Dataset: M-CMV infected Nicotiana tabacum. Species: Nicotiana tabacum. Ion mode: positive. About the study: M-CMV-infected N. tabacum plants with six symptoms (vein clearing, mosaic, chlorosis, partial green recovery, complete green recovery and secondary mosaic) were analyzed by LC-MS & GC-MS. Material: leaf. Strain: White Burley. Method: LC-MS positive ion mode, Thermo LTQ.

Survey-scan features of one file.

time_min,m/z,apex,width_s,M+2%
1.93,289.3,2.4e4,2,-
1.93,275.2,2.2e4,2,-
1.93,378.0,9.5e3,3,-
1.94,100.0,4.4e4,3,-
1.94,284.1,3.5e4,2,-
1.94,298.3,1.8e4,3,-
1.94,449.5,1.5e4,5,-
1.95,219.1,3.0e4,2,-
1.95,237.2,2.1e4,2,-
1.95,246.2,1.5e4,2,-
1.96,565.5,2.4e4,2,10
1.96,388.2,1.7e4,2,-
1.96,221.1,1.7e4,3,-
1.96,243.1,1.4e4,4,-
1.96,408.2,1.1e4,4,-
1.96,105.1,3.4e4,4,-
1.97,195.2,5.0e4,8,-
1.97,374.2,4.9e4,2,-
1.97,361.3,3.0e4,2,-
1.97,260.2,1.1e4,2,-
1.97,228.1,1.1e4,5,-
1.97,512.1,1.0e4,3,-
1.98,206.1,2.5e4,6,-
1.98,483.3,1.0e4,3,-
1.99,455.4,4.2e4,2,-
1.99,385.0,2.2e4,2,-
1.99,257.1,1.7e4,3,-
1.99,350.2,1.1e4,2,-
2.00,334.2,1.1e4,2,-
2.01,178.1,2.2e4,7,-
2.01,207.2,1.4e4,6,-
2.02,203.2,5.1e4,2,-
2.02,328.3,1.9e4,2,-
2.02,440.5,1.2e4,4,-
2.02,296.0,1.0e4,3,-
2.02,347.4,4.1e4,2,-
2.02,353.3,2.5e4,2,-
2.03,182.1,3.9e4,5,-
2.03,309.3,2.9e4,2,-
2.04,449.3,2.2e4,3,-
